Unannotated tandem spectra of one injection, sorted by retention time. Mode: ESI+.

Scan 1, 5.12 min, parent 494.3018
104.109,69 116.071,47 117.072,52 120.081,65 125.002,68 126.096,46 128.074,79 130.071,65 148.078,49 159.081,64 162.059,55 166.063,85 168.108,58 180.104,154 184.076,999 203.143,47 206.085,67 251.125,51 258.112,63 266.158,54 367.173,61 379.124,51 388.167,50 396.331,60 474.362,265 475.366,48 478.308,104 494.308,96

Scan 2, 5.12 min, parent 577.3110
129.104,235 132.083,202 151.040,207 168.103,207 175.042,205 180.104,999 181.107,224 192.104,222 194.100,196 207.115,189 211.086,235 213.091,244 235.101,290 243.123,189 270.128,204 275.123,218 281.157,196 283.168,207 287.180,200 301.161,239 320.154,189 345.144,205 361.132,226 443.067,211 466.195,244 574.317,209 574.358,213 574.715,209

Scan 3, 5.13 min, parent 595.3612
126.090,74 148.079,68 166.086,68 168.104,141 180.103,271 214.122,67 243.149,85 256.112,56 274.147,59 276.115,60 279.106,55 287.137,65 303.174,999 304.177,184 313.161,61 317.135,57 344.202,72 353.211,59 375.185,61 428.263,56 468.259,68 469.287,147 470.281,221 471.277,87 593.288,82 593.323,58 593.339,64 595.368,223

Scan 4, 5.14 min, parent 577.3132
110.073,296 136.080,279 138.095,303 180.105,999 201.133,306 217.094,294 243.121,344 254.114,262 258.119,284 275.155,253 282.133,260 285.126,323 286.117,255 301.100,255 317.156,294 332.166,250 335.114,262 341.222,279 343.178,253 424.142,330 450.190,337 453.209,272 454.206,277 503.317,253 556.134,267 562.188,349 575.156,306 575.316,448

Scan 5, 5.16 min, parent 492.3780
100.077,23 128.073,112 140.109,29 161.136,21 180.106,26 281.231,23 299.242,57 474.366,999 475.370,371 476.372,68

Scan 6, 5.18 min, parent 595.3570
130.084,171 150.096,203 152.068,178 166.088,298 180.103,777 241.095,164 283.011,168 286.106,189 298.132,168 301.152,166 303.176,999 304.173,209 327.138,165 345.180,249 362.151,165 421.227,336 438.248,253 439.248,192 468.257,171 470.278,469 546.307,164 563.331,965 564.339,354 576.297,196 592.326,165 593.255,209 593.337,308 595.363,672

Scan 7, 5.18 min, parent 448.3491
100.079,26 121.068,29 128.072,28 147.118,23 149.136,21 156.104,50 159.121,27 161.135,226 162.138,45 165.093,40 178.128,20 179.111,30 180.104,24 255.214,159 256.217,46 273.227,386 274.230,89 383.301,97 401.314,25 412.324,47 413.326,27 430.340,999 431.343,277 432.345,60 448.350,229

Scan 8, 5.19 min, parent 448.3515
100.077,46 107.087,29 128.074,32 135.117,21 147.118,31 156.105,68 159.119,36 161.135,201 162.138,33 163.116,26 173.135,31 180.104,28 255.215,193 256.217,35 273.226,377 274.227,87 275.229,23 383.302,82 384.305,25 412.328,56 413.321,27 428.321,28 430.341,999 431.344,291 432.347,63 448.351,220

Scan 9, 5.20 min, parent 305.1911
107.074,90 108.083,133 110.072,113 120.082,171 121.093,114 123.047,82 124.075,104 134.095,120 138.093,339 139.092,91 143.089,110 155.088,99 162.095,84 167.087,128 168.105,118 169.109,98 173.104,82 180.105,999 181.110,160 182.116,86 191.105,83 204.108,123 214.189,105 215.182,83 216.098,92 245.172,91 245.207,98 258.174,93

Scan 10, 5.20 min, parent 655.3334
159.093,154 166.086,185 170.095,141 180.105,999 181.108,315 262.078,118 291.168,124 291.202,119 305.188,241 343.172,182 344.181,317 345.181,155 361.156,120 384.186,124 402.214,561 403.211,180 431.145,116 463.206,139 470.277,134 527.298,483 528.304,212 529.306,222 530.242,156 530.292,146 652.382,474 653.290,181 653.382,463 655.326,270

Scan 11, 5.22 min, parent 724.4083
120.083,30 126.093,27 166.086,35 168.102,23 180.104,80 263.108,21 275.175,20 285.160,26 303.175,31 307.138,53 309.150,44 329.100,20 345.189,33 385.114,20 432.218,20 470.283,36 471.291,25 472.210,24 473.228,45 474.235,356 475.236,100 476.244,33 599.321,640 599.417,26 600.325,248 601.328,77 722.396,42 724.409,999

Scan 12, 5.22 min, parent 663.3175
166.089,882 180.104,324 204.068,314 293.129,219 297.132,355 307.167,236 325.125,989 326.128,195 327.138,213 337.124,999 338.125,231 341.123,209 346.182,198 357.151,224 450.217,203 451.206,199 462.216,228 466.206,323 478.206,281 479.208,288 490.212,521 491.216,295 492.216,204 522.238,271 523.239,302 613.282,209 631.295,801 632.298,350

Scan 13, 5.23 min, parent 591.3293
112.116,54 126.096,85 168.106,66 180.106,239 181.109,55 227.117,59 271.152,124 272.157,395 273.162,53 286.109,66 287.153,84 297.163,490 298.173,811 299.178,202 300.183,68 325.163,53 343.171,304 344.178,249 345.183,218 346.186,131 400.228,56 423.263,64 424.262,55 466.244,836 467.245,273 468.255,226 589.312,80 591.328,999

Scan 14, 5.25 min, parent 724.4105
130.069,41 151.081,38 166.093,50 180.107,87 275.176,42 295.150,108 303.183,38 305.190,44 307.138,64 309.155,78 331.215,42 345.189,39 411.191,41 421.230,47 430.331,38 470.282,72 473.233,65 474.233,497 475.238,175 476.238,41 599.323,719 599.429,57 600.191,37 600.322,234 601.345,51 602.335,45 710.242,40 724.409,999

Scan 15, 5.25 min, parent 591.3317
126.095,104 148.115,78 180.105,296 181.108,86 271.150,103 272.156,234 273.160,90 275.173,88 285.166,86 297.164,288 298.173,346 299.174,168 303.177,81 307.154,80 343.173,999 344.177,580 345.184,183 420.242,90 423.248,81 441.214,82 464.238,128 466.244,451 467.248,290 468.257,144 470.280,79 571.236,81 589.314,98 591.332,800

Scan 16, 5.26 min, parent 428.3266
128.075,415 146.060,443 159.091,485 161.062,289 161.136,289 166.092,584 168.103,382 175.043,415 180.103,999 184.078,483 204.078,342 211.091,298 215.141,328 218.082,311 238.083,306 244.096,390 265.134,298 273.125,303 285.128,295 304.128,401 316.114,331 343.153,311 357.180,306 384.234,393 410.315,410 426.202,340 426.255,328 428.325,940

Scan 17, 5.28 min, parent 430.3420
100.078,223 126.094,256 129.103,199 135.085,264 137.029,187 137.064,208 147.121,212 150.096,210 166.096,207 168.109,290 180.106,305 194.118,255 229.125,189 230.116,224 233.147,212 247.109,208 255.220,240 261.128,248 273.223,258 278.165,205 285.122,187 295.138,190 312.121,296 412.324,189 413.201,203 415.163,208 428.322,320 430.339,999

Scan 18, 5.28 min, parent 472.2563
108.046,22 124.078,49 168.069,83 180.106,999 181.108,134 303.177,191 304.179,31 347.168,198 348.171,42 469.173,28 470.171,24

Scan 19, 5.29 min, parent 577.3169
122.064,32 136.079,45 140.074,249 148.078,267 149.081,31 164.074,501 165.077,32 166.088,95 180.103,99 244.111,36 287.146,303 288.146,110 289.156,44 291.174,50 311.146,999 312.153,372 313.161,396 314.166,123 315.163,52 395.219,30 436.232,53 437.231,36 452.229,906 453.233,306 454.235,72 455.222,28 575.341,31 577.315,95

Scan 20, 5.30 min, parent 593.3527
271.152,21 343.176,461 344.184,999 345.189,321 346.192,47 468.264,245 469.269,162 470.278,178 471.282,45 591.335,24 593.353,465

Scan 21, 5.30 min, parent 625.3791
180.107,52 289.162,24 301.163,130 302.166,38 303.178,22 329.159,81 343.175,171 344.183,480 345.185,107 450.252,25 466.246,44 467.254,39 468.263,999 469.268,355 470.268,68 593.352,601 594.354,279 595.359,65 622.048,29 625.377,27

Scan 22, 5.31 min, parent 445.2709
100.081,36 120.083,52 121.101,32 126.091,33 128.072,83 132.081,51 145.105,31 153.060,32 156.111,50 159.116,30 161.136,100 165.097,32 168.105,149 178.091,83 180.108,84 192.107,31 202.114,30 238.130,34 255.217,88 271.213,30 273.228,147 278.093,36 322.136,31 371.141,31 401.320,32 428.329,140 430.345,999 431.344,73

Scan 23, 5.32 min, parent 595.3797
126.096,77 166.092,140 178.092,21 180.108,72 285.170,42 303.181,49 327.182,28 343.178,290 344.187,751 345.196,800 346.198,348 347.198,38 468.267,95 469.274,106 470.288,999 470.998,32 471.288,778 472.289,103 593.358,215 595.377,767

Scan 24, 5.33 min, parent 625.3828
180.109,62 289.165,33 301.165,123 302.168,38 329.162,79 330.165,28 343.178,188 344.186,428 345.188,109 450.257,39 466.250,31 467.257,26 468.267,999 469.270,322 470.274,60 593.355,638 594.359,299 595.360,63 622.050,30 625.387,38

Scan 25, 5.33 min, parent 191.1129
49.003,24 88.944,23 91.056,88 93.018,22 97.906,25 102.056,24 102.897,24 103.058,57 104.066,22 105.074,132 107.052,102 114.999,28 115.058,289 116.063,85 117.074,999 118.078,212 119.082,27 127.053,25 128.066,59 129.073,138 130.080,38 143.095,47 144.097,25 145.075,26 145.108,315 158.079,25 163.078,34 191.112,47

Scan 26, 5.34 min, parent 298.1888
120.084,91 121.093,87 122.100,138 124.080,226 126.095,361 134.100,103 136.079,126 148.080,117 152.076,361 160.081,151 164.074,119 166.092,705 167.095,142 178.091,210 180.107,335 198.122,120 211.130,317 212.138,443 213.144,475 225.146,339 226.152,199 227.161,189 269.139,186 270.146,210 271.152,283 272.162,354 285.169,999 286.173,223

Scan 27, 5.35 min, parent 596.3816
126.096,104 166.093,204 178.092,29 180.108,99 285.170,41 303.182,75 327.183,36 343.179,59 344.186,169 345.198,819 345.808,33 346.199,438 347.200,52 469.274,34 470.290,999 471.001,54 471.289,868 472.290,160 593.356,22 594.359,24 596.379,700

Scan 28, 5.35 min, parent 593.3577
126.096,79 166.092,178 178.092,23 180.108,82 285.170,33 303.181,60 327.182,33 343.178,107 344.186,290 345.197,792 345.806,27 346.198,334 468.267,37 469.274,46 470.290,999 471.001,48 471.289,773 472.290,43 593.357,63

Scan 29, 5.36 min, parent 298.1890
108.084,129 124.081,265 126.096,451 134.101,123 136.079,120 148.082,150 152.076,348 160.081,182 166.092,909 167.095,127 178.093,265 180.107,374 198.122,242 199.129,101 211.131,319 212.137,354 213.146,418 214.148,97 225.147,376 226.152,268 227.159,209 269.141,120 270.145,149 271.154,267 272.161,394 273.166,171 285.170,999 286.173,414

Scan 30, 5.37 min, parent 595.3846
126.096,98 166.092,198 178.092,30 180.108,100 285.169,35 303.181,67 327.182,35 343.177,41 344.185,128 345.197,813 345.807,36 346.198,428 347.200,57 469.273,21 470.289,999 471.000,49 471.289,854 472.289,133 595.378,753

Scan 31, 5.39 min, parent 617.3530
126.096,79 148.080,156 158.100,178 180.106,241 190.091,246 202.090,323 281.170,206 315.179,358 317.174,78 325.162,112 327.180,231 328.183,110 345.198,154 367.175,307 368.175,83 401.149,131 436.247,79 448.274,122 470.278,167 471.286,99 472.244,78 492.265,681 493.269,258 498.322,117 508.235,87 595.373,146 615.342,83 617.354,999

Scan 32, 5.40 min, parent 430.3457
100.084,26 128.075,267 129.077,48 131.087,26 133.108,22 136.077,22 140.109,41 145.105,27 147.122,30 156.107,28 161.138,82 168.108,26 173.140,34 180.111,49 206.086,22 206.127,23 217.102,22 228.116,27 255.119,23 255.218,64 273.230,61 282.116,22 283.256,25 345.199,24 383.314,22 427.330,37 428.333,22 430.345,999

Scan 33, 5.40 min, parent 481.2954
145.106,485 157.106,319 159.122,429 171.121,397 173.137,415 185.137,370 187.154,611 213.133,392 225.134,327 227.150,348 233.160,474 243.144,595 273.194,410 303.169,499 309.195,614 315.242,999 323.211,432 325.226,475 327.205,462 339.242,448 341.221,313 349.225,313 357.253,391 369.218,515 375.264,543 385.247,535 387.233,325 403.259,352

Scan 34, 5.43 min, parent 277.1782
91.058,404 92.060,60 109.079,10 131.051,15 144.086,12 149.063,26 165.077,9 166.080,13 181.104,25 185.113,158 186.119,60 187.123,9 277.178,999

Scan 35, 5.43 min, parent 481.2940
119.087,410 145.105,652 157.107,561 159.122,506 161.135,667 171.120,569 173.137,537 180.107,423 197.137,463 199.115,437 203.113,566 225.133,472 227.149,653 233.161,526 241.163,480 243.145,585 273.189,490 291.176,437 309.196,779 315.240,999 323.209,399 325.226,418 327.203,619 339.243,648 345.219,537 357.251,438 369.221,470 385.246,699

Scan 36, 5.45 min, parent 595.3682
126.094,32 166.090,66 180.107,32 299.183,22 300.191,40 303.177,20 343.174,22 344.182,61 345.191,669 346.194,129 470.279,999 471.281,246 472.284,51 593.349,30 595.367,630

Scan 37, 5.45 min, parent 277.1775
91.057,328 92.060,45 102.039,7 105.073,7 109.078,16 131.117,7 134.060,9 143.088,16 145.072,7 149.063,14 165.080,7 166.080,12 181.106,22 185.112,142 186.117,72 187.124,10 199.128,8 206.099,7 217.150,9 231.154,13 277.177,999

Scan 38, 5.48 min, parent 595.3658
126.095,32 166.090,65 180.106,40 299.182,33 300.189,56 303.176,32 343.174,32 344.180,107 345.190,760 346.193,145 347.194,21 470.278,999 471.281,275 472.283,56 593.349,40 595.365,530

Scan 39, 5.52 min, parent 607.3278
124.078,53 168.106,45 179.102,44 180.106,999 181.108,137 182.085,37 255.153,87 257.169,73 271.149,43 287.148,41 293.194,58 299.142,42 301.154,125 302.163,53 303.178,308 303.241,39 304.178,47 309.087,37 313.070,36 314.140,41 315.141,148 316.139,84 393.150,36 420.239,94 468.260,46 482.243,47 483.251,41 607.335,73

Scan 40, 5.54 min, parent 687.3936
120.083,104 129.105,101 148.056,69 166.096,83 168.106,101 173.133,283 180.106,315 203.113,84 213.072,71 225.105,74 258.151,74 270.122,204 271.094,91 272.132,81 293.186,115 345.154,95 432.179,97 436.200,167 437.215,230 440.165,73 465.155,81 516.196,81 562.303,903 563.309,410 564.313,135 621.291,76 685.374,93 687.393,999

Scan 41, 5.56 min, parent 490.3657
108.084,88 119.092,44 121.028,46 128.073,81 153.060,119 156.108,46 160.080,48 166.064,44 166.090,65 168.106,222 175.120,64 180.108,194 186.112,46 201.170,70 224.106,58 228.090,46 240.112,46 245.100,51 258.157,55 273.155,44 293.196,60 364.136,57 396.335,62 414.355,49 454.337,66 472.354,999 473.357,320 474.362,105

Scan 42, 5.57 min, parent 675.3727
126.095,337 138.055,318 148.077,259 166.091,297 168.106,360 180.108,999 182.085,549 222.080,334 228.094,429 263.107,282 263.145,288 272.156,339 273.168,408 291.136,326 291.181,288 292.183,269 315.180,292 324.112,419 325.113,299 331.176,259 342.127,309 367.141,259 448.235,269 482.234,288 500.256,536 501.265,315 518.264,864 552.274,345

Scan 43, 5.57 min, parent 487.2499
108.082,169 124.079,80 126.095,90 128.074,191 144.096,110 147.122,105 150.094,197 153.058,354 159.119,100 165.060,123 166.085,95 168.106,999 168.137,110 169.109,136 180.106,308 183.117,97 195.069,344 196.079,80 275.184,134 292.123,82 293.192,190 294.192,88 297.225,88 298.227,83 455.184,94 466.270,82 472.354,843 473.356,124

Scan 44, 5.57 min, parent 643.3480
108.082,262 120.081,227 130.051,191 137.061,326 138.096,213 163.046,187 180.106,999 181.109,368 194.085,187 219.158,208 232.098,288 276.128,222 290.109,264 295.149,259 303.176,290 329.193,182 341.145,189 346.168,189 357.157,295 359.162,295 365.182,245 377.176,180 467.257,191 484.267,342 500.250,191 502.267,210 512.184,239 641.294,194

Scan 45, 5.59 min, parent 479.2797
99.047,202 119.089,170 133.102,203 137.063,190 145.105,196 159.124,216 168.106,160 169.101,160 180.105,999 181.108,163 185.134,184 187.150,180 193.131,274 197.137,245 205.129,183 216.111,157 223.152,144 245.158,145 247.175,380 248.179,163 251.143,319 253.132,278 299.161,153 299.211,178 383.230,318 425.244,239 443.243,143 479.279,148

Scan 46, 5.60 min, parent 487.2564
106.067,117 108.085,325 125.060,151 126.095,129 128.076,123 130.090,133 149.057,110 153.059,529 157.105,142 165.062,123 168.105,999 169.108,164 171.123,146 180.106,490 181.107,137 187.154,116 195.071,372 201.169,114 228.126,129 271.211,106 275.155,129 275.181,148 293.193,242 470.271,112 471.213,130 472.353,209 473.351,125 485.199,105

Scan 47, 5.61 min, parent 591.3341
255.192,52 299.183,999 300.187,267 301.192,28 344.182,44 345.190,102 422.255,34 423.261,71 466.244,44 467.254,36 468.260,22 470.277,158 591.335,124

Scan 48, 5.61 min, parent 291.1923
52.925,6 91.057,190 92.060,18 108.086,11 118.077,8 133.103,6 158.098,10 159.114,6 166.076,8 166.091,8 168.105,7 199.127,174 200.135,297 201.139,52 233.171,6 250.166,21 269.054,8 274.221,6 279.210,6 289.172,7 291.193,999

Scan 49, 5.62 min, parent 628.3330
147.122,331 151.075,297 161.136,261 168.106,303 179.078,278 180.107,814 192.104,345 196.100,277 210.117,360 281.232,462 299.243,604 303.176,584 329.159,306 345.182,348 397.212,705 452.198,266 468.264,541 469.264,418 488.348,999 489.348,584 502.273,306 530.367,304 548.375,552 549.380,293 568.306,366 569.314,347 593.353,295 628.329,467

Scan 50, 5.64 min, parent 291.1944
91.057,340 92.061,38 158.100,9 181.106,11 199.128,202 200.135,330 201.138,45 250.163,18 291.194,999

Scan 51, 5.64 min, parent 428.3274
110.061,116 116.077,133 120.081,155 126.094,115 128.075,313 135.121,116 161.134,340 165.095,137 166.091,120 168.102,165 180.106,321 193.123,109 196.095,126 203.118,120 242.124,114 244.105,112 255.214,154 271.113,112 271.215,125 273.228,244 316.162,128 341.213,115 366.215,128 392.202,141 412.334,150 414.332,169 426.280,139 428.328,999

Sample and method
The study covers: Homo sapiens, Rattus norvegicus
Acquired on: maXis
Preparation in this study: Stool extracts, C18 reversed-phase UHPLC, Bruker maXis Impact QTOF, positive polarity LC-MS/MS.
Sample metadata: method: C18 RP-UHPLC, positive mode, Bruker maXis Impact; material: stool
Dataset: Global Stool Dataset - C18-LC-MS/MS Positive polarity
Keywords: Stool
